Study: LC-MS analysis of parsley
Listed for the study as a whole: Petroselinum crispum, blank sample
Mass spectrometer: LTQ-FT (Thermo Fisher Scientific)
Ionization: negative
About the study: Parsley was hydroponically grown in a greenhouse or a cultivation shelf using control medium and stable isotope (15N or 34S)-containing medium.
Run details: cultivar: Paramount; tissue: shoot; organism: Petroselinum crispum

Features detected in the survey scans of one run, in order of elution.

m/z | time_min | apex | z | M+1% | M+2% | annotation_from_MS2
489.1976 | 46.49 | 1.6e5 | - | - | - |
1021.2824 | 46.55 | 8.7e5 | 1 | 50 | 16 |
1157.2955 | 46.55 | 3.7e5 | 1 | 62 | 25 |
1203.3010 | 46.60 | 1.8e5 | 1 | 60 | 25 |
639.1565 | 46.65 | 1.8e6 | 1 | 30 | 8 |
1233.3128 | 46.65 | 1.3e6 | 1 | 57 | 23 |
1187.3069 | 46.65 | 4.6e5 | 1 | 66 | - |
447.0935 | 46.65 | 2.0e5 | 1 | 22 | - |
1041.2495 | 46.65 | 1.9e5 | 1 | 57 | - |
543.1722 | 46.69 | 2.9e5 | 1 | 26 | - |
1063.2902 | 46.69 | 2.5e5 | 1 | 45 | 16 |
697.3654 | 46.69 | 1.5e5 | 1 | 32 | - |
469.1354 | 46.81 | 5.7e5 | 1 | 21 | 5 |
367.1039 | 46.81 | 1.8e5 | - | - | - |
665.1356 | 46.87 | 1.5e6 | 1 | 34 | 18 |
621.1461 | 46.87 | 7.3e5 | 1 | 31 | 15 | C28H29O16-
843.4214 | 46.87 | 3.4e5 | 1 | 44 | 13 |
695.1468 | 46.87 | 2.8e5 | 1 | 34 | - |
811.1934 | 46.87 | 2.4e5 | 1 | 39 | - |
1259.2903 | 46.93 | 4.4e5 | 1 | 69 | 34 |
489.1978 | 46.93 | 2.6e5 | 1 | 24 | - |
593.1508 | 47.03 | 5.2e6 | 1 | 30 | - | C27H29O15-
1187.3080 | 47.08 | 1.6e6 | 1 | 61 | 25 |
1233.3123 | 47.08 | 1.4e6 | 1 | 59 | 25 |
1009.3172 | 47.08 | 2.5e5 | 1 | 54 | - |
299.0563 | 47.08 | 1.7e5 | 1 | 18 | - |
1011.3301 | 47.13 | 1.5e5 | 1 | 40 | 19 |
595.1602 | 47.19 | 3.9e5 | 1 | 28 | - |
479.2138 | 47.24 | 5.1e5 | 1 | 21 | 5 |
613.2129 | 47.24 | 2.0e5 | 1 | 29 | - |
491.2136 | 47.36 | 6.2e5 | 1 | 23 | 5 |
465.1981 | 47.36 | 5.1e5 | 1 | 21 | - |
419.1926 | 47.36 | 4.3e5 | 1 | 20 | - |
911.4123 | 47.36 | 1.8e5 | - | - | - |
1069.3389 | 47.42 | 2.4e5 | 1 | 53 | - |
1243.2969 | 47.42 | 2.2e5 | 1 | 63 | 36 |
649.1402 | 47.48 | 5.4e6 | 1 | 33 | 10 |
605.1509 | 47.48 | 3.3e6 | 1 | 30 | 8 |
1299.2871 | 47.48 | 1.1e6 | 1 | 67 | 28 |
545.1304 | 47.48 | 3.1e5 | 1 | 28 | - |
1067.3215 | 47.54 | 1.7e5 | 1 | 54 | - |
573.1823 | 47.61 | 2.3e5 | 1 | 26 | - |
695.1468 | 47.69 | 1.6e5 | 1 | 26 | - |
577.2863 | 47.75 | 2.0e5 | 1 | 28 | - |
929.4221 | 47.81 | 1.6e5 | 1 | 45 | 22 |
431.0985 | 47.86 | 1.8e6 | 1 | 23 | 4 |
371.1713 | 47.91 | 4.6e5 | 1 | 21 | - |
847.2664 | 47.91 | 4.4e5 | 1 | 44 | 21 |
863.2017 | 47.91 | 3.0e5 | 1 | 45 | 17 |
831.3279 | 47.91 | 2.4e5 | 1 | 42 | - |
735.2138 | 47.91 | 2.3e5 | 1 | 41 | - |
415.1612 | 47.91 | 2.2e5 | 1 | 20 | - |
1081.2432 | 47.95 | 2.4e5 | 1 | 56 | 25 |
681.2705 | 47.95 | 2.2e5 | 1 | 34 | - |
491.2139 | 47.95 | 1.7e5 | 1 | 24 | - |
591.3055 | 47.95 | 1.6e5 | 1 | 27 | - |
417.1769 | 47.95 | 1.5e5 | 1 | 22 | - |
523.1823 | 48.02 | 1.5e5 | - | - | - |
467.2135 | 48.08 | 4.9e5 | 1 | 20 | - |
1065.3049 | 48.08 | 3.9e5 | 1 | 56 | - |
1067.3194 | 48.08 | 3.0e5 | 1 | 48 | 28 |
605.1506 | 48.12 | 8.2e6 | 1 | 31 | 15 |
651.1521 | 48.12 | 2.0e6 | 1 | 30 | 7 |
975.7185 | 48.12 | 6.1e5 | 1 | 19 | - |
976.2204 | 48.12 | 2.9e5 | - | - | - |
1117.3589 | 48.12 | 2.7e5 | 1 | 49 | 35 |
1300.7910 | 48.17 | 7.4e5 | 1 | 28 | 6 |
1299.2825 | 48.33 | 1.3e7 | 1 | 68 | 26 |
649.1399 | 48.33 | 8.8e6 | 1 | 33 | - |
974.2135 | 48.33 | 1.9e6 | 1 | 56 | - |
1299.7839 | 48.38 | 1.6e6 | - | - | - |
1121.2997 | 48.49 | 2.4e5 | 1 | 53 | 20 |
974.7151 | 48.66 | 1.8e6 | - | - | - |
1179.3383 | 48.71 | 1.7e5 | - | - | - |
529.1928 | 48.78 | 3.2e5 | - | - | - |
1329.2960 | 48.83 | 3.1e6 | 1 | 69 | 28 |
1314.7924 | 48.83 | 6.4e5 | - | - | - |
989.2195 | 48.83 | 6.1e5 | 2 | 92 | - |
1315.2939 | 48.83 | 4.9e5 | 1 | 23 | - |
1065.3071 | 48.83 | 4.7e5 | 1 | 47 | 25 |
491.2137 | 48.83 | 1.5e5 | 1 | 25 | - |
1329.7973 | 48.87 | 6.2e5 | 1 | 45 | - |
1004.2240 | 48.87 | 3.9e5 | 2 | 102 | - |
719.1813 | 48.87 | 2.0e5 | 1 | 32 | - |
1344.3020 | 48.92 | 4.1e5 | 2 | 128 | - |
1359.3037 | 48.97 | 3.8e6 | - | - | - |
635.1614 | 48.97 | 3.3e6 | 1 | 32 | - |
1095.3178 | 48.97 | 8.8e5 | 1 | 52 | 27 |
371.1713 | 48.97 | 3.5e5 | 1 | 23 | - |
1359.7993 | 48.97 | 3.3e5 | - | - | - |
831.3268 | 48.97 | 2.8e5 | 1 | 40 | 21 |
625.3077 | 49.07 | 3.9e5 | 1 | 31 | 8 |
679.3592 | 49.13 | 1.5e5 | - | - | - |
679.1507 | 49.24 | 7.7e6 | 1 | 33 | 15 |
1019.2288 | 49.24 | 2.9e5 | 2 | 107 | - |
1360.3070 | 49.31 | 2.8e6 | 1 | 49 | 19 |
1360.8122 | 49.31 | 1.6e5 | - | - | - |
637.1700 | 49.36 | 3.7e5 | 1 | 25 | 8 |
1107.2828 | 49.41 | 1.5e6 | 1 | 53 | - |
681.2712 | 49.46 | 1.5e6 | 1 | 37 | 9 |
